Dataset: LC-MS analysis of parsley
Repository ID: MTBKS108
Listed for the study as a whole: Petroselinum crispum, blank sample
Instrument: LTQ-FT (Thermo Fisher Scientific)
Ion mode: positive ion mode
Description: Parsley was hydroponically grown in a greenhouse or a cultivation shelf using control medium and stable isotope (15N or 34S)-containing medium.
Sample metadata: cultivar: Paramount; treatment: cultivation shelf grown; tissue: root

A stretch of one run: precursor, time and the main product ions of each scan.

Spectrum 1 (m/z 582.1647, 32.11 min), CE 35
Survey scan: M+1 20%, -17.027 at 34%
188.978 | 19,
207.140 | 49,
230.983 | 65,
248.987 | 81,
261.059 | 11,
334.983 | 20,
353.034 | 100,
388.324 | 8,
389.099 | 40,
405.348 | 17,
406.284 | 13,
407.118 | 32,
442.149 | 16,
563.421 | 14

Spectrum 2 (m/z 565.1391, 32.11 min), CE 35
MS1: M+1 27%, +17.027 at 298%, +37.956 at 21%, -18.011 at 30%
240.157 | 28,
251.181 | 25,
319.204 | 27,
334.094 | 24,
402.041 | 30,
403.039 | 36,
415.180 | 50,
418.113 | 45,
432.317 | 24,
476.501 | 26,
499.305 | 26,
535.309 | 26,
546.208 | 100,
547.363 | 68

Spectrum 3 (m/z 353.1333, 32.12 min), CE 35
182.040 | 3,
231.175 | 1,
249.116 | 3,
316.972 | 2,
335.157 | 100,
336.120 | 17

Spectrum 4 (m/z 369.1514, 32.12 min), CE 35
184.974 | 19,
189.162 | 23,
202.957 | 44,
206.157 | 14,
207.149 | 100,
324.276 | 20,
327.205 | 54,
332.341 | 13,
341.178 | 45,
346.158 | 12,
350.423 | 21,
351.324 | 91,
352.216 | 27,
359.738 | 35

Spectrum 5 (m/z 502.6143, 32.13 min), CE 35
161.936 | 14,
179.063 | 30,
231.075 | 12,
248.976 | 11,
291.028 | 29,
305.179 | 6,
308.144 | 100,
335.256 | 11,
373.032 | 16,
389.016 | 17,
407.066 | 36,
424.860 | 44,
427.392 | 6,
484.322 | 32

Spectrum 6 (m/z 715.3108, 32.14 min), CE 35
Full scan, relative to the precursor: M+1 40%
369.265 | 54,
444.412 | 35,
447.314 | 14,
506.473 | 18,
509.490 | 43,
525.211 | 14,
552.766 | 13,
554.537 | 21,
583.894 | 22,
586.218 | 25,
640.581 | 17,
656.110 | 21,
671.342 | 32,
697.430 | 100

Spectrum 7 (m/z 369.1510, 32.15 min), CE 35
161.039 | 17,
185.153 | 31,
203.024 | 39,
206.215 | 19,
207.154 | 100,
281.025 | 14,
327.168 | 67,
332.848 | 35,
334.006 | 22,
341.148 | 58,
350.319 | 31,
351.097 | 63,
352.068 | 35,
360.424 | 17

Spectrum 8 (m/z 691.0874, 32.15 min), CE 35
437.193 | 25,
459.218 | 29,
483.418 | 36,
524.954 | 32,
526.431 | 21,
557.944 | 31,
610.199 | 30,
614.362 | 31,
615.665 | 46,
644.650 | 21,
657.497 | 45,
672.341 | 100,
673.302 | 52,
675.781 | 44

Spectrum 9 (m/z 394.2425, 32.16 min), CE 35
133.031 | 22,
146.102 | 15,
150.921 | 55,
162.985 | 20,
212.939 | 20,
214.066 | 100,
230.060 | 23,
231.954 | 70,
235.082 | 13,
259.146 | 13,
349.998 | 26,
376.105 | 71,
377.131 | 26,
384.771 | 18

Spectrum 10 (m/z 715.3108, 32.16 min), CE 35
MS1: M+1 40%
301.260 | 100,
371.404 | 11,
432.121 | 9,
525.307 | 22,
538.318 | 7,
539.034 | 5,
541.454 | 11,
572.758 | 6,
601.510 | 13,
613.968 | 8,
668.977 | 10,
681.208 | 14,
699.452 | 15,
700.143 | 5

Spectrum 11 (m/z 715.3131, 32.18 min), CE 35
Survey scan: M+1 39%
369.276 | 100,
391.351 | 31,
393.374 | 20,
470.480 | 26,
486.163 | 25,
551.178 | 17,
552.982 | 26,
623.311 | 30,
643.688 | 20,
670.379 | 18,
681.140 | 23,
683.299 | 15,
696.597 | 55,
697.569 | 50

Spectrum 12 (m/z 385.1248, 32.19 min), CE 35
146.929 | 7,
187.037 | 7,
203.112 | 8,
205.163 | 20,
223.045 | 21,
321.060 | 6,
325.321 | 6,
339.051 | 17,
341.161 | 11,
367.174 | 100,
368.270 | 23,
373.282 | 5,
376.151 | 19,
376.871 | 6

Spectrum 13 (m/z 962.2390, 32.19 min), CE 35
512.310 | 25,
530.050 | 41,
731.594 | 41,
738.415 | 32,
749.513 | 100,
776.407 | 20,
777.563 | 78,
799.444 | 28,
830.720 | 51,
888.919 | 23,
903.670 | 27,
914.148 | 67,
943.868 | 40,
950.875 | 30

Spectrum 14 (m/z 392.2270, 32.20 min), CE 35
132.971 | 35,
151.027 | 74,
214.131 | 100,
215.007 | 34,
231.153 | 30,
232.187 | 56,
350.041 | 17,
357.357 | 15,
358.263 | 22,
372.710 | 21,
376.217 | 84,
377.135 | 31,
380.018 | 19,
385.206 | 55

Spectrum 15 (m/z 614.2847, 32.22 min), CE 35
393.246 | 18,
434.136 | 28,
451.425 | 73,
452.319 | 56,
457.260 | 19,
472.389 | 19,
481.107 | 21,
482.105 | 29,
498.538 | 17,
569.145 | 35,
578.261 | 19,
582.600 | 55,
596.120 | 100,
605.448 | 50

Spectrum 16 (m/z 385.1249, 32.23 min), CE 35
147.012 | 12,
186.994 | 26,
205.138 | 35,
223.084 | 54,
283.340 | 8,
321.345 | 15,
327.080 | 9,
338.335 | 8,
339.300 | 8,
341.072 | 18,
361.786 | 8,
363.076 | 9,
367.127 | 100,
368.252 | 30

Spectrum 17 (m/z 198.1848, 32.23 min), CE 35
69.005 | 39,
78.948 | 28,
81.046 | 34,
82.987 | 100,
93.082 | 33,
95.016 | 37,
97.018 | 85,
100.078 | 36,
107.085 | 48,
110.994 | 35,
113.987 | 23,
121.021 | 44,
128.096 | 25,
180.122 | 43

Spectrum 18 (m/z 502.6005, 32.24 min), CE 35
179.056 | 34,
231.015 | 11,
291.045 | 14,
308.213 | 100,
335.201 | 13,
373.136 | 13,
389.017 | 9,
407.188 | 17,
409.266 | 17,
424.416 | 9,
425.038 | 22,
427.170 | 15,
484.303 | 22,
485.424 | 10

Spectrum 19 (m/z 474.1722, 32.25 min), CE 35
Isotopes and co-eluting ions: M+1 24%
213.146 | 1,
327.183 | 100,
345.270 | 27,
428.171 | 1,
429.185 | 3,
430.369 | 2,
455.343 | 1,
456.254 | 18

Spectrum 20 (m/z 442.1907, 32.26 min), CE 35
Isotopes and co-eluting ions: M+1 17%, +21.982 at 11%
145.051 | 6,
162.951 | 11,
231.157 | 3,
249.118 | 11,
250.204 | 4,
251.105 | 7,
302.897 | 5,
320.817 | 100,
338.222 | 17,
339.012 | 96,
396.157 | 3,
423.211 | 5,
424.300 | 15,
425.185 | 4

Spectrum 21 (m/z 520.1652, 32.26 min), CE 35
147.083 | 17,
162.896 | 17,
165.006 | 23,
307.999 | 13,
309.036 | 79,
320.065 | 21,
320.899 | 100,
323.081 | 33,
338.798 | 84,
344.194 | 15,
484.287 | 24,
485.089 | 38,
502.228 | 33,
502.866 | 38

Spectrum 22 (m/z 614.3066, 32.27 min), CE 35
245.307 | 31,
342.338 | 32,
372.243 | 29,
451.147 | 35,
452.370 | 57,
485.465 | 47,
498.213 | 26,
549.440 | 54,
554.284 | 26,
570.014 | 42,
572.834 | 27,
595.307 | 33,
596.488 | 100,
605.355 | 42

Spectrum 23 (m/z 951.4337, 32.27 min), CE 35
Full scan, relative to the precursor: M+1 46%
342.309 | 46,
474.437 | 33,
555.318 | 32,
606.433 | 12,
651.384 | 22,
687.381 | 100,
729.447 | 13,
738.425 | 25,
783.088 | 5,
801.476 | 5,
819.480 | 68,
875.506 | 5,
879.395 | 5,
939.659 | 7

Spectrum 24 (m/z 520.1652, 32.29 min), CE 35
147.071 | 24,
162.903 | 18,
165.016 | 21,
308.364 | 16,
309.099 | 51,
320.349 | 20,
320.999 | 87,
323.112 | 29,
338.920 | 100,
356.263 | 13,
391.201 | 9,
484.738 | 57,
501.531 | 15,
502.499 | 38

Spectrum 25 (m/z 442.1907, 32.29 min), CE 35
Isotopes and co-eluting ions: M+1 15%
144.952 | 3,
162.902 | 8,
213.268 | 2,
249.109 | 9,
250.190 | 7,
251.244 | 7,
302.984 | 6,
320.183 | 9,
320.966 | 72,
338.851 | 100,
356.265 | 3,
407.019 | 2,
423.192 | 2,
424.365 | 10

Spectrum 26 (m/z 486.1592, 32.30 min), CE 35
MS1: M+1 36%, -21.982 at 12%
192.131 | 3,
354.207 | 100,
468.258 | 1

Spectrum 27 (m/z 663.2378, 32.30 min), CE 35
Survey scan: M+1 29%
249.063 | 7,
305.284 | 4,
347.204 | 2,
363.335 | 2,
451.209 | 2,
495.371 | 6,
525.336 | 100,
526.383 | 8

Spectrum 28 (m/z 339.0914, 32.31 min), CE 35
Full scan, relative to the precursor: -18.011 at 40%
126.991 | 4,
159.013 | 5,
163.029 | 8,
177.088 | 5,
279.108 | 7,
280.301 | 4,
293.192 | 8,
298.224 | 6,
303.094 | 8,
307.926 | 3,
310.874 | 7,
321.245 | 100,
322.324 | 9,
332.889 | 4

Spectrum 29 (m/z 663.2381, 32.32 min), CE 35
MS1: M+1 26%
217.117 | 1,
249.094 | 7,
305.200 | 4,
347.308 | 2,
363.318 | 1,
423.269 | 1,
495.401 | 3,
525.324 | 100,
526.469 | 8

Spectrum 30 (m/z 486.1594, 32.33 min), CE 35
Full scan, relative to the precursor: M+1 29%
192.102 | 3,
354.214 | 100,
467.350 | 1

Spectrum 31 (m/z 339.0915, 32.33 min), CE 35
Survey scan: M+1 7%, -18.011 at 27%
127.081 | 5,
158.965 | 5,
162.942 | 5,
176.889 | 11,
226.276 | 4,
256.903 | 4,
267.164 | 3,
293.069 | 7,
303.365 | 16,
315.931 | 4,
321.171 | 100,
322.285 | 13,
329.796 | 17,
330.822 | 4

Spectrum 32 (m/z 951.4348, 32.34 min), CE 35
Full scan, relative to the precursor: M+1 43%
342.276 | 52,
474.451 | 55,
555.225 | 49,
606.350 | 16,
633.017 | 9,
651.370 | 18,
687.328 | 100,
712.240 | 5,
738.503 | 30,
765.348 | 14,
783.073 | 11,
801.317 | 4,
818.830 | 11,
819.493 | 90

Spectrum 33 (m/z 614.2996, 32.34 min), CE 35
213.267 | 54,
270.922 | 36,
411.476 | 81,
451.334 | 100,
521.816 | 65,
524.568 | 42,
526.256 | 36,
549.318 | 31,
552.505 | 48,
558.373 | 39,
568.296 | 34,
595.513 | 83,
596.477 | 57,
598.633 | 33

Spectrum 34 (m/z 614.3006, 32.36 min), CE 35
214.214 | 24,
275.096 | 22,
309.286 | 36,
424.288 | 20,
430.329 | 19,
452.296 | 31,
463.087 | 46,
467.125 | 34,
530.204 | 22,
547.839 | 42,
564.274 | 42,
570.438 | 32,
595.414 | 23,
596.361 | 100

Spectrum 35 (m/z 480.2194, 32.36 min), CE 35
230.165 | 2,
248.220 | 12,
266.086 | 1,
303.290 | 3,
304.134 | 2,
333.337 | 3,
350.189 | 2,
351.349 | 1,
377.358 | 57,
395.188 | 100,
403.302 | 1,
434.256 | 1,
444.652 | 2,
462.096 | 7

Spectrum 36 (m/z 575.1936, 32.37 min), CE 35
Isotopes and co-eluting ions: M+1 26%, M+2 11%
162.014 | 6,
267.031 | 2,
281.217 | 100,
412.266 | 2,
430.120 | 3,
438.207 | 2,
442.305 | 3,
456.276 | 8,
458.245 | 2,
459.385 | 2,
486.416 | 2,
556.280 | 9,
557.354 | 7,
558.495 | 2

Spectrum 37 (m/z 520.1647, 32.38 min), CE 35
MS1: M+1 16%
305.246 | 67,
308.779 | 51,
310.130 | 61,
320.897 | 66,
321.908 | 76,
323.131 | 29,
324.211 | 35,
338.965 | 59,
339.964 | 51,
379.275 | 33,
485.372 | 64,
486.077 | 32,
502.486 | 47,
503.384 | 100

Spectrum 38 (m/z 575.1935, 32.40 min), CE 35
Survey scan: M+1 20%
161.887 | 5,
251.048 | 2,
273.292 | 2,
281.160 | 100,
312.222 | 2,
377.065 | 2,
393.760 | 2,
412.247 | 3,
442.687 | 4,
456.156 | 4,
471.848 | 2,
522.917 | 2,
556.496 | 7,
557.388 | 7

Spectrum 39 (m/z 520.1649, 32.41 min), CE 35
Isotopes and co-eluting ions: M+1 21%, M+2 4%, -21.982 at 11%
305.226 | 79,
309.257 | 48,
310.113 | 47,
320.921 | 100,
321.984 | 88,
323.923 | 40,
338.949 | 95,
339.928 | 55,
345.034 | 36,
379.369 | 44,
477.429 | 37,
485.742 | 58,
502.456 | 76,
503.324 | 62

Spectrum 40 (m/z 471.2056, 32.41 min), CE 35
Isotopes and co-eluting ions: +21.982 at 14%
245.200 | 29,
294.774 | 20,
320.957 | 53,
333.159 | 15,
337.221 | 15,
339.007 | 100,
343.331 | 15,
347.421 | 15,
390.454 | 19,
433.332 | 19,
434.499 | 21,
452.371 | 83,
453.350 | 76,
454.855 | 13

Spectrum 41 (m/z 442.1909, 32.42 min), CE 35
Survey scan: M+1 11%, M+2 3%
162.852 | 6,
249.078 | 3,
250.000 | 2,
302.999 | 3,
320.312 | 8,
320.971 | 41,
321.911 | 21,
338.894 | 100,
339.929 | 37,
374.219 | 4,
407.216 | 4,
424.124 | 3,
425.213 | 4,
433.969 | 3

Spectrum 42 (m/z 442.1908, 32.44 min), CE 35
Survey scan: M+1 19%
163.004 | 4,
250.062 | 2,
266.160 | 1,
302.876 | 2,
320.175 | 6,
320.983 | 38,
322.007 | 11,
337.070 | 2,
338.843 | 100,
339.945 | 33,
356.226 | 1,
374.153 | 3,
418.828 | 2,
425.289 | 4

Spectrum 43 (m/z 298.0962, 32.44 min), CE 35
110.083 | 3,
129.998 | 2,
136.049 | 100,
144.945 | 2,
150.023 | 2,
163.008 | 6,
168.064 | 28,
169.124 | 3,
222.192 | 4,
239.113 | 80,
240.168 | 13,
252.108 | 6,
253.198 | 2,
280.206 | 11

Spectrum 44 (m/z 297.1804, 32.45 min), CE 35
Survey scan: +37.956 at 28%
109.993 | 5,
130.031 | 2,
150.022 | 2,
168.109 | 34,
180.076 | 2,
222.196 | 5,
239.118 | 100,
251.161 | 1,
279.205 | 6,
280.229 | 7

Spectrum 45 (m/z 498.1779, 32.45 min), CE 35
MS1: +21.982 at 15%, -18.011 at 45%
215.220 | 8,
277.981 | 10,
328.225 | 44,
359.244 | 69,
364.905 | 8,
366.166 | 11,
369.262 | 15,
377.062 | 18,
449.891 | 67,
452.309 | 12,
479.402 | 51,
480.292 | 100,
486.355 | 11,
488.764 | 13

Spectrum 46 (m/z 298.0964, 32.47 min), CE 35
110.110 | 4,
135.972 | 100,
144.999 | 2,
150.167 | 2,
163.102 | 7,
168.090 | 30,
169.157 | 4,
222.083 | 3,
239.122 | 90,
240.176 | 14,
252.055 | 8,
253.186 | 2,
279.310 | 5,
280.126 | 11

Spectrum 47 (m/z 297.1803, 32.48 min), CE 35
110.064 | 4,
129.937 | 2,
150.163 | 1,
168.080 | 35,
180.123 | 1,
193.118 | 1,
222.213 | 4,
239.130 | 100,
251.247 | 2,
279.066 | 5,
280.153 | 7

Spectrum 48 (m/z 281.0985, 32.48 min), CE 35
102.006 | 2,
119.985 | 22,
135.985 | 33,
161.989 | 100,
239.831 | 1,
263.215 | 3,
272.157 | 1

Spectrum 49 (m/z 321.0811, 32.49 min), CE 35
126.977 | 29,
144.999 | 43,
162.883 | 65,
176.898 | 14,
261.148 | 8,
265.217 | 12,
274.969 | 12,
276.871 | 15,
284.982 | 28,
291.247 | 12,
303.000 | 100,
304.078 | 17,
311.790 | 14,
312.675 | 26

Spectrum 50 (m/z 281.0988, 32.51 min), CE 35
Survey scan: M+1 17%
101.979 | 1,
120.028 | 22,
136.070 | 30,
162.005 | 100,
263.197 | 3,
272.208 | 2

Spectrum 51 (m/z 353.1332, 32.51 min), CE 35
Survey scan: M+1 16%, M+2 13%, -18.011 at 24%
146.068 | 3,
173.983 | 36,
192.087 | 100,
233.066 | 2,
234.168 | 1,
294.098 | 1,
318.130 | 1,
335.185 | 11,
336.145 | 54,
337.112 | 7

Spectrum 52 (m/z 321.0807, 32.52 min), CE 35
127.054 | 14,
145.021 | 35,
159.068 | 10,
162.947 | 42,
201.189 | 8,
234.157 | 9,
248.128 | 9,
275.108 | 17,
277.264 | 13,
280.019 | 11,
285.066 | 24,
303.195 | 100,
304.146 | 13,
311.773 | 10

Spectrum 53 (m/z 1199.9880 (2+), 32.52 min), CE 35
827.043 | 100,
1037.217 | 33,
1045.467 | 28,
1805.371 | 88

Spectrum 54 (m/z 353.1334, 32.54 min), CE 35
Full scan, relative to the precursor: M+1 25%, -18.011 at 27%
145.964 | 2,
174.015 | 31,
176.144 | 1,
192.019 | 100,
232.956 | 1,
318.285 | 1,
335.135 | 17,
336.159 | 49,
337.107 | 7

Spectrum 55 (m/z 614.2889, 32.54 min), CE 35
301.006 | 67,
345.331 | 57,
399.355 | 61,
465.494 | 47,
482.159 | 39,
524.107 | 40,
527.524 | 43,
555.650 | 46,
559.785 | 75,
569.181 | 81,
570.179 | 49,
592.055 | 44,
596.473 | 100,
603.947 | 68

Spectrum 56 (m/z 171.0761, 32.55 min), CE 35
71.969 | 8,
76.959 | 3,
89.059 | 72,
109.002 | 11,
110.960 | 6,
125.012 | 9,
126.056 | 4,
129.015 | 15,
130.011 | 100,
135.006 | 8,
141.066 | 4,
142.893 | 12,
153.085 | 35,
153.976 | 4

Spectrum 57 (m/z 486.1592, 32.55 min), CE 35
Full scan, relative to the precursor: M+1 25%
192.041 | 3,
354.209 | 100,
355.282 | 42,
468.381 | 2,
469.294 | 1

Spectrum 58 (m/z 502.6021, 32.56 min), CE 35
269.295 | 19,
322.051 | 21,
322.886 | 24,
327.175 | 23,
335.349 | 43,
355.138 | 34,
356.875 | 17,
373.118 | 49,
388.973 | 22,
407.154 | 20,
420.948 | 18,
424.977 | 33,
484.230 | 100,
485.312 | 28

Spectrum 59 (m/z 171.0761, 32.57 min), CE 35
72.021 | 9,
89.006 | 64,
109.094 | 8,
110.978 | 5,
114.948 | 3,
125.151 | 5,
126.120 | 3,
128.956 | 6,
129.919 | 100,
135.096 | 5,
139.042 | 3,
143.019 | 10,
153.069 | 36,
154.001 | 8

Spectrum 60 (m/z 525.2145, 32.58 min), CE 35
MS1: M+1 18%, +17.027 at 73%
249.213 | 7,
327.295 | 8,
345.239 | 27,
349.262 | 100,
363.013 | 10,
378.401 | 10,
451.305 | 7,
460.273 | 6,
463.419 | 6,
479.098 | 37,
487.182 | 4,
489.392 | 5,
507.287 | 88,
516.667 | 7

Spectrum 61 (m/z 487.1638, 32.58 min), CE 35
192.109 | 3,
193.095 | 1,
354.167 | 100,
355.158 | 47,
469.170 | 1

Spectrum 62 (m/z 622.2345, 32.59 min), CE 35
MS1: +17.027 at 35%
280.055 | 34,
282.140 | 71,
328.138 | 60,
377.037 | 23,
414.367 | 100,
444.119 | 24,
467.361 | 29,
493.313 | 66,
576.335 | 23,
577.431 | 55,
578.532 | 24,
600.113 | 21,
603.443 | 81,
604.179 | 54

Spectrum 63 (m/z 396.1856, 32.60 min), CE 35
187.105 | 7,
215.056 | 6,
216.120 | 3,
234.117 | 100,
344.286 | 4,
350.357 | 3,
351.197 | 3,
355.214 | 5,
360.447 | 3,
361.271 | 4,
378.301 | 25,
379.031 | 4,
387.112 | 5,
387.837 | 5

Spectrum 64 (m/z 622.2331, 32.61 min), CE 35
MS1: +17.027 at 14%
224.064 | 18,
280.050 | 21,
282.007 | 97,
327.896 | 100,
414.291 | 97,
480.381 | 23,
489.739 | 27,
504.683 | 16,
562.242 | 19,
576.003 | 33,
577.302 | 72,
603.480 | 21,
604.433 | 73,
613.053 | 16

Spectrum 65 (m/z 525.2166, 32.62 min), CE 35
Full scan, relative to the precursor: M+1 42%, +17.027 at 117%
248.764 | 5,
317.726 | 5,
327.298 | 12,
345.201 | 33,
349.211 | 98,
362.989 | 13,
460.959 | 5,
471.430 | 7,
473.810 | 6,
478.979 | 25,
492.673 | 10,
506.522 | 24,
507.336 | 100,
516.431 | 6

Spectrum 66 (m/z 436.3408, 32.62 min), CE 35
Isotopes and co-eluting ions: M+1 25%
147.089 | 3,
149.159 | 5,
259.802 | 3,
278.971 | 5,
290.325 | 4,
382.802 | 3,
390.451 | 25,
391.112 | 100,
395.024 | 4,
400.186 | 10,
414.366 | 6,
417.876 | 11,
427.043 | 8,
428.192 | 4

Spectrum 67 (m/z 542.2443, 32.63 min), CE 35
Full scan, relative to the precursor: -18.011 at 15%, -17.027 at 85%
213.100 | 11,
317.224 | 8,
345.333 | 8,
363.081 | 8,
365.261 | 17,
366.177 | 7,
380.335 | 14,
381.326 | 8,
396.170 | 9,
421.176 | 12,
498.399 | 12,
506.975 | 26,
524.243 | 21,
525.189 | 100

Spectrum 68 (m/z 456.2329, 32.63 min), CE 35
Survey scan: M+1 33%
230.204 | 24,
248.183 | 100,
266.145 | 1,
294.068 | 2,
370.216 | 2,
392.264 | 6,
410.307 | 22,
419.783 | 2,
437.680 | 6,
438.375 | 83,
446.806 | 3

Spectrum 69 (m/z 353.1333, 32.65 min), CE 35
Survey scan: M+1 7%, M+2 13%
318.161 | 1,
335.119 | 100,
336.103 | 17

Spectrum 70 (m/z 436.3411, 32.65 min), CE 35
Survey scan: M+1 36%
167.189 | 3,
188.172 | 2,
221.100 | 3,
290.232 | 6,
307.124 | 3,
331.203 | 2,
371.435 | 3,
374.210 | 4,
390.319 | 10,
391.091 | 100,
394.895 | 2,
395.777 | 3,
418.353 | 18,
419.232 | 7

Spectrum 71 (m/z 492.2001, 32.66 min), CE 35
167.083 | 9,
177.020 | 8,
208.951 | 7,
243.116 | 4,
308.100 | 6,
327.239 | 14,
330.174 | 6,
345.164 | 34,
363.166 | 100,
417.394 | 4,
456.188 | 4,
473.499 | 5,
474.359 | 20,
475.391 | 5

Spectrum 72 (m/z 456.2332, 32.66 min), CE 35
230.163 | 23,
248.157 | 100,
392.280 | 6,
410.263 | 16,
425.432 | 2,
438.333 | 84,
439.319 | 3

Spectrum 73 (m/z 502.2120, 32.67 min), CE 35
207.094 | 20,
269.104 | 100,
287.018 | 39,
305.063 | 40,
308.143 | 25,
339.290 | 48,
340.229 | 20,
355.230 | 18,
373.023 | 40,
425.071 | 38,
437.370 | 18,
466.790 | 20,
484.137 | 84,
493.436 | 18

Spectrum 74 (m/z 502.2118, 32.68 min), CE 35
207.163 | 26,
269.267 | 90,
304.930 | 28,
322.909 | 100,
339.318 | 38,
340.268 | 27,
355.227 | 21,
373.121 | 27,
421.071 | 21,
466.671 | 35,
467.274 | 17,
483.466 | 24,
484.133 | 48,
484.827 | 81

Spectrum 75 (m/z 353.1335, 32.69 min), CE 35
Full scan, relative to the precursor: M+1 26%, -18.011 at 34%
318.198 | 1,
335.105 | 100,
336.138 | 18

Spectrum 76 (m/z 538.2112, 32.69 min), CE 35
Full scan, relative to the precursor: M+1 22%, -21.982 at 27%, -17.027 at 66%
179.144 | 16,
197.006 | 18,
359.193 | 24,
361.158 | 42,
362.995 | 28,
376.182 | 90,
409.347 | 22,
424.355 | 85,
491.243 | 18,
502.327 | 21,
519.007 | 29,
520.188 | 100,
520.890 | 50,
524.499 | 19

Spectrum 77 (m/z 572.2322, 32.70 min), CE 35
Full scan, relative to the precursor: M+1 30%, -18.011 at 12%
315.209 | 7,
327.240 | 8,
333.158 | 7,
345.000 | 100,
375.094 | 7,
410.050 | 12,
443.268 | 29,
456.368 | 6,
476.807 | 7,
528.246 | 17,
529.332 | 6,
541.953 | 8,
545.569 | 7,
554.269 | 24

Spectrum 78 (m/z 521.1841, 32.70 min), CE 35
162.840 | 18,
310.030 | 57,
321.003 | 53,
322.262 | 35,
323.256 | 15,
339.141 | 27,
340.201 | 38,
344.961 | 15,
357.198 | 15,
456.796 | 13,
485.530 | 49,
486.301 | 19,
503.233 | 100,
504.026 | 20

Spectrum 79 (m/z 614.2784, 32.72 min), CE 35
213.271 | 24,
262.902 | 32,
269.142 | 33,
366.378 | 30,
499.377 | 24,
523.887 | 29,
526.385 | 22,
569.820 | 28,
570.611 | 23,
587.912 | 41,
592.883 | 42,
595.248 | 74,
596.398 | 100,
605.815 | 64

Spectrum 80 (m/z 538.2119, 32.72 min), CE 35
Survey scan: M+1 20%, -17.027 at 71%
219.044 | 15,
237.269 | 11,
322.916 | 24,
345.095 | 15,
357.810 | 25,
358.752 | 49,
360.904 | 14,
376.193 | 57,
409.008 | 16,
423.733 | 18,
424.414 | 19,
502.323 | 24,
519.767 | 17,
520.496 | 100

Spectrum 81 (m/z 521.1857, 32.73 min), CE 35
305.277 | 43,
309.186 | 32,
310.172 | 49,
321.092 | 25,
321.975 | 75,
323.671 | 33,
340.235 | 32,
356.043 | 30,
359.110 | 43,
485.191 | 35,
486.055 | 100,
501.654 | 29,
502.654 | 51,
503.478 | 94

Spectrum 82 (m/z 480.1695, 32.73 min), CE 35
294.830 | 11,
330.914 | 22,
348.777 | 9,
350.284 | 32,
351.025 | 9,
360.216 | 12,
377.238 | 12,
395.298 | 20,
432.113 | 8,
434.215 | 9,
449.181 | 9,
462.208 | 100,
463.173 | 23,
471.415 | 10

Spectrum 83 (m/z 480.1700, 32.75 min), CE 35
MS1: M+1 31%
169.040 | 14,
294.034 | 9,
294.883 | 11,
300.760 | 18,
331.276 | 8,
350.253 | 48,
351.212 | 20,
395.038 | 21,
444.123 | 13,
445.202 | 9,
459.220 | 16,
461.167 | 23,
462.231 | 100,
462.973 | 36

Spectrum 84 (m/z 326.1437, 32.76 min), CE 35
104.980 | 3,
127.078 | 3,
213.110 | 2,
230.956 | 19,
248.290 | 2,
248.965 | 14,
266.035 | 2,
268.187 | 12,
269.162 | 72,
270.182 | 8,
272.966 | 19,
290.356 | 20,
291.052 | 100,
308.236 | 5

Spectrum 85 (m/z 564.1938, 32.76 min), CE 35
204.813 | 24,
331.100 | 100,
366.894 | 46,
384.820 | 22,
387.211 | 22,
388.198 | 11,
401.374 | 32,
413.244 | 13,
417.414 | 11,
475.060 | 14,
520.090 | 21,
528.338 | 13,
545.430 | 14,
546.313 | 70

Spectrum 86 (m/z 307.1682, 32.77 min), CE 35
215.106 | 52,
243.153 | 100,
247.054 | 1,
261.321 | 3,
262.125 | 9,
265.896 | 1,
288.966 | 6

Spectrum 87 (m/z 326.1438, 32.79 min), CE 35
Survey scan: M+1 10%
105.004 | 4,
126.974 | 2,
213.190 | 2,
231.113 | 15,
233.145 | 1,
248.273 | 2,
249.079 | 11,
266.120 | 2,
268.143 | 8,
269.194 | 35,
270.262 | 4,
273.075 | 15,
290.874 | 100,
308.090 | 3

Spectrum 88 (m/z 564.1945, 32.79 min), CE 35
196.243 | 20,
205.043 | 29,
331.198 | 100,
367.290 | 49,
384.293 | 26,
387.206 | 22,
401.453 | 16,
413.260 | 16,
502.227 | 46,
511.238 | 20,
528.800 | 46,
541.718 | 25,
545.339 | 32,
546.257 | 95

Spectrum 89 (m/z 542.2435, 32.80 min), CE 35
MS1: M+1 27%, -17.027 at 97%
338.820 | 6,
347.314 | 6,
363.227 | 17,
364.361 | 28,
380.291 | 16,
411.444 | 6,
435.395 | 18,
507.313 | 31,
512.584 | 11,
523.673 | 19,
524.435 | 41,
525.199 | 100,
530.915 | 11,
533.176 | 9

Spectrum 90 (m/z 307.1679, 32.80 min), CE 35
215.092 | 57,
243.155 | 100,
261.174 | 2,
262.124 | 10,
288.999 | 6,
297.825 | 1

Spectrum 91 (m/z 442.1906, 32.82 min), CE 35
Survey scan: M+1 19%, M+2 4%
145.012 | 1,
162.858 | 4,
213.236 | 2,
231.190 | 2,
302.952 | 2,
319.933 | 4,
320.937 | 48,
326.276 | 1,
328.121 | 2,
338.100 | 8,
338.985 | 100,
356.137 | 2,
374.126 | 3,
424.325 | 2
